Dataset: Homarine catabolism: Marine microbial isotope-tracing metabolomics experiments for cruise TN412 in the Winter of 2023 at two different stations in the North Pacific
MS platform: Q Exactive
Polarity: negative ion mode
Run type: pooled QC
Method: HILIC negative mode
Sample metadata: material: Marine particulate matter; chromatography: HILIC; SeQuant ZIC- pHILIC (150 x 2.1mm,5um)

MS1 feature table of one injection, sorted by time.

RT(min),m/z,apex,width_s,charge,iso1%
7.51,151.039,4.4e4,17,-,-
7.51,148.025,3.5e4,13,-,-
7.52,141.001,1.0e5,24,-,-
7.52,367.882,6.3e4,17,-,-
7.52,473.283,3.8e4,16,-,-
7.52,96.969,3.7e4,6,-,-
7.55,347.886,5.0e4,8,-,-
7.55,65.013,4.8e4,7,-,-
7.55,137.035,2.4e4,8,-,-
7.58,140.985,6.1e4,17,-,-
7.58,483.948,4.0e4,9,-,-
7.61,336.328,3.8e4,34,-,-
7.63,145.970,3.0e4,9,-,-
7.63,124.001,2.8e4,6,-,-
7.64,61.009,4.2e4,9,-,-
7.64,154.087,3.8e4,6,-,-
7.66,130.086,1.2e5,9,-,-
7.66,137.940,1.2e5,69,-,-
7.66,96.008,3.7e4,11,-,-
7.66,293.176,3.5e4,18,-,-
7.66,112.984,3.3e4,17,-,-
7.67,101.023,6.0e4,33,-,-
7.69,129.055,3.4e4,7,-,-
7.69,96.984,2.7e4,7,-,-
7.71,184.007,5.9e4,37,-,-
7.71,101.980,5.3e4,40,-,-
7.71,118.040,4.1e4,7,-,-
7.71,95.024,3.0e4,7,-,-
7.71,589.912,3.0e4,10,-,-
7.72,107.035,1.3e5,9,-,-
7.72,91.029,1.2e5,5,-,-
7.72,132.056,8.2e4,13,-,-
7.72,120.056,6.0e4,12,-,-
7.72,105.045,4.9e4,12,-,-
7.74,214.081,1.7e5,19,-,-
7.74,86.024,5.5e4,64,-,-
7.74,96.969,3.4e4,7,-,-
7.75,61.027,7.7e4,18,-,-
7.75,95.975,4.9e4,10,-,-
7.75,123.901,3.4e4,22,-,-
7.75,78.966,2.9e4,8,-,-
7.75,239.113,2.6e4,12,-,-
7.77,65.013,8.5e4,7,-,-
7.77,92.024,6.0e4,9,-,-
7.77,68.013,5.0e4,17,-,-
7.81,65.997,4.3e4,7,-,-
7.81,128.034,3.6e4,6,-,-
7.81,81.045,3.0e4,9,-,-
7.83,212.131,5.3e4,53,-,-
7.83,87.008,4.1e4,77,-,-
7.83,171.138,3.5e4,16,-,-
7.84,154.087,4.7e4,8,-,-
7.86,115.003,3.0e4,6,-,-
7.86,145.051,2.8e4,10,-,-
7.87,238.127,3.4e4,9,-,-
7.89,206.163,2.5e4,13,-,-
7.90,61.027,7.2e4,20,-,-
7.92,80.916,4.2e4,39,-,-
7.92,96.969,3.7e4,11,-,-
7.94,61.004,7.8e4,37,-,-
7.94,96.008,3.4e4,16,-,-
7.95,98.024,7.1e4,53,-,-
7.97,171.138,4.3e4,8,-,-
7.97,336.327,3.2e4,20,-,-
7.97,124.048,2.7e4,9,-,-
8.03,112.984,2.9e4,16,-,-
8.06,178.071,1.4e5,15,-,-
8.06,72.008,3.4e4,9,-,-
8.06,473.283,3.3e4,6,-,-
8.07,169.098,1.9e5,153,-,-
8.07,116.071,1.0e5,14,-,-
8.07,161.045,5.3e4,18,-,-
8.07,82.960,3.6e4,11,-,-
8.09,91.039,3.4e4,6,-,-
8.12,107.035,1.2e5,10,-,-
8.12,65.013,7.3e4,11,-,-
8.12,136.051,3.2e4,11,-,-
8.13,130.086,7.9e4,14,-,-
8.13,171.138,4.2e4,10,-,-
8.16,214.081,1.6e5,15,-,-
8.18,171.067,3.9e4,8,-,-
8.18,116.933,3.3e4,19,-,-
8.21,199.170,4.2e4,34,-,-
8.21,250.037,4.1e4,31,-,-
8.21,483.949,3.9e4,4,-,-
8.22,506.833,5.3e4,9,-,-
8.22,115.003,3.3e4,10,-,-
8.24,167.057,1.4e5,160,-,-
8.24,105.045,3.7e4,6,-,-
8.24,72.992,3.5e4,13,-,-
8.27,204.913,2.6e4,9,-,-
8.32,61.027,8.2e4,17,-,-
8.32,112.984,3.4e4,9,-,-
8.33,101.980,5.6e4,80,-,-
8.36,162.041,1.8e5,14,-,-
8.38,300.979,5.9e4,19,-,-
8.38,171.138,5.8e4,25,-,-
8.38,238.128,4.3e4,18,-,-
8.38,129.031,3.5e4,8,-,-
8.38,82.960,3.1e4,9,-,-
8.39,103.998,8.6e4,71,-,-
8.39,124.046,3.2e4,7,-,-
8.41,126.986,4.7e4,21,-,-
8.42,190.009,6.7e4,22,-,-
8.42,71.013,6.4e4,25,-,-
8.42,212.877,5.2e4,46,-,-
8.42,82.040,5.0e4,9,-,-
8.42,117.018,4.7e4,14,-,-
8.42,283.630,4.6e4,15,-,-
8.42,211.277,4.6e4,122,-,-
8.42,148.043,3.9e4,9,-,-
8.42,222.915,2.9e4,17,-,-
8.44,150.016,8.8e4,17,-,-
8.44,361.946,3.4e4,5,-,-
8.45,109.040,1.8e5,10,-,-
8.45,132.056,1.6e5,5,-,-
8.45,101.060,1.5e5,149,-,-
8.45,91.029,1.3e5,5,-,-
8.45,145.051,1.2e5,5,-,-
8.45,483.948,3.3e4,8,-,-
8.47,79.956,4.3e4,39,-,-
8.47,239.113,2.9e4,9,-,-
8.48,157.011,5.0e4,36,-,-
8.48,96.969,4.7e4,63,-,-
8.52,109.005,7.2e4,9,-,-
8.53,159.029,9.2e4,21,-,-
8.55,61.036,8.2e4,25,-,-
8.55,226.935,4.2e4,40,-,-
8.56,214.080,1.7e5,54,-,-
8.56,141.001,9.5e4,27,-,-
8.56,61.017,7.0e4,14,-,-
8.58,61.004,6.1e4,13,-,-
8.58,156.942,3.9e4,19,-,-
8.58,129.055,3.4e4,21,-,-
8.59,87.008,4.0e4,17,-,-
8.67,312.012,1.3e5,81,-,-
8.68,61.027,7.0e4,31,-,-
8.70,250.036,5.0e4,23,-,-
8.70,300.979,4.1e4,24,-,-
8.70,293.176,2.9e4,9,-,-
8.70,228.070,2.6e4,11,-,-
8.73,151.039,3.4e4,8,-,-
8.75,214.080,1.6e5,16,-,-
8.75,102.055,1.2e5,198,-,-
8.75,140.071,3.2e4,10,-,-
8.75,111.019,2.8e4,10,-,-
8.75,119.034,2.5e4,12,-,-
8.79,134.972,3.6e4,19,-,-
8.79,295.974,3.2e4,8,-,-
8.82,95.975,6.1e4,46,-,-
8.84,214.081,1.8e5,24,-,-
8.84,80.916,5.3e4,28,-,-
8.86,377.983,1.1e5,78,-,-
8.86,145.983,3.8e4,21,-,-
8.86,206.163,3.3e4,9,-,-
8.87,180.052,1.2e5,14,-,-
8.87,184.007,5.7e4,35,-,-
8.87,164.035,3.9e4,35,-,-
8.87,222.915,3.8e4,13,-,-
8.89,146.045,6.1e4,9,-,-
8.90,221.154,3.1e4,8,-,-
8.93,170.996,1.2e5,53,-,-
8.93,96.976,1.1e5,67,-,-
8.95,483.948,5.2e4,12,-,-
8.96,61.017,7.6e4,16,-,-
8.96,148.025,4.3e4,9,-,-
8.96,310.878,2.3e4,9,-,-
9.01,204.913,4.0e4,7,-,-
9.01,160.097,3.9e4,6,-,-
9.03,172.023,1.2e5,12,-,-
9.04,133.015,5.6e4,9,-,-
9.04,151.039,4.8e4,33,-,-
9.04,239.140,4.7e4,16,-,-
9.04,173.957,4.3e4,28,-,-
9.04,109.005,4.3e4,14,-,-
9.04,238.128,2.4e4,6,-,-
9.06,95.979,1.6e5,84,-,-
9.06,212.017,9.4e4,29,-,-
9.06,96.984,3.1e4,15,-,-
9.06,115.003,3.1e4,6,-,-
9.06,244.906,3.0e4,7,-,-
9.06,145.970,2.4e4,8,-,-
9.07,83.024,1.3e5,6,-,-
9.07,109.040,9.8e4,5,-,-
9.07,91.029,9.6e4,5,-,-
9.07,317.981,5.7e4,11,-,-
9.07,146.024,4.6e4,26,-,-
9.07,123.055,4.5e4,8,-,-
9.07,96.959,4.1e4,25,-,-
9.07,171.138,3.8e4,21,-,-
9.07,78.918,3.0e4,7,-,-
9.09,277.988,4.8e4,11,-,-
9.09,283.629,4.3e4,7,-,-
9.10,123.901,4.4e4,80,-,-
9.14,199.170,3.7e4,16,-,-
9.17,154.947,1.5e5,46,-,-
9.17,93.045,7.2e4,9,-,-
9.17,212.133,4.4e4,41,-,-
9.18,137.035,1.0e5,12,-,-
9.20,87.008,3.9e4,24,-,-
9.20,164.035,3.0e4,6,-,-
9.21,107.035,1.4e5,12,-,-
9.21,71.013,6.6e4,37,-,-
9.21,250.037,5.4e4,19,-,-
9.21,222.915,5.0e4,17,-,-
9.21,156.942,4.1e4,30,-,-
9.21,117.018,3.2e4,7,-,-
9.23,115.039,6.6e4,20,-,-
9.23,135.970,4.9e4,17,-,-
9.24,328.880,4.3e4,7,-,-
9.26,214.081,1.6e5,29,-,-
9.26,253.093,1.5e5,11,-,-
9.26,88.987,7.3e4,23,-,-
9.26,162.076,3.9e4,8,-,-
9.26,310.878,3.2e4,9,-,-
9.26,244.906,3.0e4,7,-,-
9.27,272.019,8.3e4,65,-,-
9.29,63.999,8.5e4,524,-,-
9.29,483.948,4.6e4,16,-,-
9.29,275.075,3.8e4,11,-,-
9.31,91.029,1.3e5,4,-,-
9.31,132.056,9.1e4,5,-,-
9.31,417.976,6.7e4,66,-,-
9.31,506.832,3.3e4,6,-,-
9.32,116.071,6.6e4,17,-,-
9.34,283.630,4.5e4,14,-,-
9.34,173.957,3.5e4,5,-,-
9.35,112.985,3.2e4,11,-,-
9.37,61.027,9.0e4,41,-,-
9.37,79.956,3.6e4,34,-,-
9.40,151.025,1.5e5,10,-,-
9.43,163.896,1.6e5,6,-,-
9.43,120.908,8.0e4,14,-,-
9.44,165.894,1.7e5,6,-,-
9.44,118.910,1.2e5,9,-,-
9.44,224.875,9.1e4,5,-,-
9.44,226.873,7.8e4,8,-,-
9.44,208.110,5.4e4,9,-,-
9.44,162.901,4.5e4,8,-,-
9.44,212.877,4.2e4,25,-,-
9.46,290.848,4.9e4,5,-,-
9.46,186.881,4.5e4,9,-,-
9.46,124.039,3.2e4,5,-,-
9.47,157.011,5.5e4,41,-,-
9.49,214.081,1.9e5,27,-,-
9.49,61.017,9.3e4,15,-,-
9.49,61.004,7.2e4,8,-,-
9.49,288.790,6.8e4,5,-,-
9.49,117.018,4.0e4,13,-,-
9.50,490.548,1.0e5,7,-,-
9.50,61.027,9.4e4,7,-,-
9.50,222.817,9.0e4,7,-,-
9.50,220.894,7.4e4,9,-,-
9.50,199.170,5.3e4,9,-,-
9.52,386.642,1.0e5,8,-,-
9.52,492.546,7.8e4,7,-,-
9.52,356.876,6.8e4,6,-,-
9.52,358.874,6.6e4,6,-,-
9.54,164.899,4.0e4,9,-,-
9.55,390.637,8.2e4,11,-,-
9.55,282.735,7.1e4,12,-,-
9.57,388.640,1.7e5,9,-,-
9.57,264.737,1.5e5,21,-,-
9.57,262.739,1.2e5,6,-,-
9.57,101.023,5.2e4,5,-,-
9.58,169.849,7.7e4,31,-,-
9.60,286.731,2.0e5,26,-,-
9.60,283.638,6.1e4,386,-,-
9.61,296.688,1.2e5,25,-,-
9.61,61.027,1.2e5,25,-,-
9.63,290.007,8.9e4,24,-,-
9.63,117.091,8.5e4,38,-,-
9.63,226.928,6.1e4,33,-,-
9.64,61.017,1.2e5,18,-,-
9.66,178.844,1.5e5,25,-,-
9.66,179.867,9.8e4,16,-,-
9.66,212.132,5.8e4,60,-,-
9.66,224.763,5.5e4,6,-,-
9.67,267.920,2.1e5,11,-,-
9.67,376.867,1.4e5,14,-,-
9.67,374.869,9.5e4,18,-,-
9.67,378.728,9.3e4,5,-,-
9.67,274.823,8.6e4,7,-,-
9.69,373.773,9.0e4,10,-,-
9.69,392.820,9.0e4,32,-,-
9.69,222.765,7.5e4,8,-,-
9.69,148.112,5.9e4,12,-,-
9.69,115.039,5.5e4,33,-,-
9.69,124.039,4.9e4,18,-,-
9.71,218.896,1.5e5,17,-,-
9.71,175.871,1.1e5,13,-,-
9.71,80.902,9.7e4,20,-,-
9.71,300.684,8.5e4,22,-,-
9.71,78.905,8.5e4,17,-,-
9.71,380.727,6.3e4,8,-,-
9.72,292.005,1.1e5,25,-,-
9.72,298.686,1.0e5,24,-,-
9.74,263.924,1.8e5,13,-,-
9.74,180.842,1.5e5,24,-,-
9.74,78.931,8.6e4,18,-,-
9.77,205.900,1.1e5,21,-,-
9.77,61.028,6.9e4,10,-,-
9.79,386.641,1.2e5,12,-,-
9.79,390.638,1.0e5,11,-,-
9.79,492.546,8.1e4,10,-,-
9.80,214.080,1.8e5,48,-,-
9.80,288.729,1.0e5,12,-,-
9.80,151.039,4.7e4,28,-,-
9.82,490.548,8.0e4,10,-,-
9.82,176.904,4.3e4,4,-,-
9.83,120.908,1.0e5,26,-,-
9.83,356.876,8.5e4,8,-,-
9.83,393.913,6.7e4,7,-,-
9.83,294.690,5.5e4,11,-,-
9.85,216.898,8.3e4,26,-,-
9.85,358.874,8.1e4,8,-,-
9.86,282.735,8.2e4,10,-,-
9.86,390.822,4.9e4,6,-,-
9.88,288.789,1.0e5,8,-,-
9.88,222.817,7.9e4,10,-,-
9.90,141.001,1.2e5,111,-,-
9.90,283.638,5.2e4,44,-,-
9.90,220.894,4.8e4,5,-,-
9.90,283.630,4.5e4,8,-,-
9.90,211.278,4.2e4,5,-,-
9.91,328.782,4.6e4,9,-,-
9.93,61.003,1.5e5,5,-,-
9.93,129.091,8.4e4,35,-,-
9.93,414.163,3.9e4,12,-,-
9.93,304.681,3.0e4,6,-,-
9.94,165.894,1.4e5,18,-,-
9.94,118.910,9.6e4,29,-,-
9.94,224.875,9.4e4,15,-,-
9.94,186.881,4.5e4,16,-,-
9.94,127.075,3.8e4,9,-,-
9.94,330.862,3.7e4,7,-,-
9.96,337.906,9.0e4,23,-,-
9.96,267.963,4.1e4,12,-,-
9.96,290.788,3.8e4,7,-,-
9.98,396.812,4.4e4,6,-,-
9.99,226.873,9.5e4,11,-,-
9.99,91.029,5.9e4,18,-,-
9.99,330.841,4.2e4,15,-,-
9.99,148.112,4.1e4,25,-,-
10.01,163.896,1.7e5,16,-,-
10.01,171.066,7.5e4,9,-,-
10.01,377.983,5.8e4,12,-,-
10.01,222.915,4.3e4,16,-,-
10.04,164.898,6.0e4,17,-,-
10.04,156.942,4.7e4,13,-,-
10.04,115.003,3.6e4,19,-,-
10.05,206.047,7.6e4,22,-,-
10.05,400.868,7.6e4,12,-,-
10.05,284.268,6.1e4,14,-,-
10.05,171.138,3.1e4,8,-,-
10.07,294.904,1.4e5,11,-,-
10.07,292.846,6.9e4,18,-,-
10.07,162.901,6.6e4,22,-,-
10.07,339.905,5.9e4,15,-,-
10.07,290.848,5.9e4,16,-,-
10.07,272.019,5.6e4,15,-,-
10.07,332.838,5.2e4,12,-,-
10.08,101.060,1.3e5,58,-,-
10.08,334.897,1.3e5,12,-,-
10.08,166.957,1.0e5,19,-,-
10.08,312.012,8.8e4,13,-,-
10.08,144.975,5.4e4,20,-,-
10.08,228.070,2.7e4,5,-,-
10.10,188.939,2.1e5,16,-,-
10.10,172.957,1.4e5,17,-,-
10.10,168.049,7.4e4,34,-,-
10.10,235.121,3.5e4,11,-,-
10.10,99.044,2.6e4,7,-,-
10.12,122.967,1.9e5,18,-,-
10.12,154.947,7.1e4,9,-,-
10.13,253.093,1.5e5,10,-,-
10.13,146.024,4.1e4,33,-,-
10.13,179.034,3.6e4,14,-,-
10.13,146.965,3.6e4,18,-,-
10.15,61.036,8.5e4,44,-,-
10.15,71.013,6.1e4,27,-,-
10.15,123.901,4.1e4,16,-,-
10.15,72.008,3.3e4,12,-,-
10.16,90.970,1.4e5,33,-,-
10.16,116.928,6.0e4,24,-,-
10.16,348.870,5.3e4,8,-,-
10.16,286.891,4.2e4,6,-,-
10.16,117.018,4.0e4,8,-,-
10.19,211.277,4.3e4,22,-,-
10.21,258.983,1.3e5,14,-,-
10.21,180.926,1.1e5,6,-,-
10.21,94.992,9.9e4,139,-,-
10.21,246.898,7.1e4,6,-,-
10.21,346.872,5.8e4,8,-,-
10.21,212.877,4.8e4,31,-,-
10.21,180.066,4.6e4,16,-,-
10.21,239.140,4.2e4,22,-,-
10.21,114.935,3.3e4,7,-,-
10.21,82.960,2.8e4,7,-,-
10.22,260.981,9.5e4,16,-,-
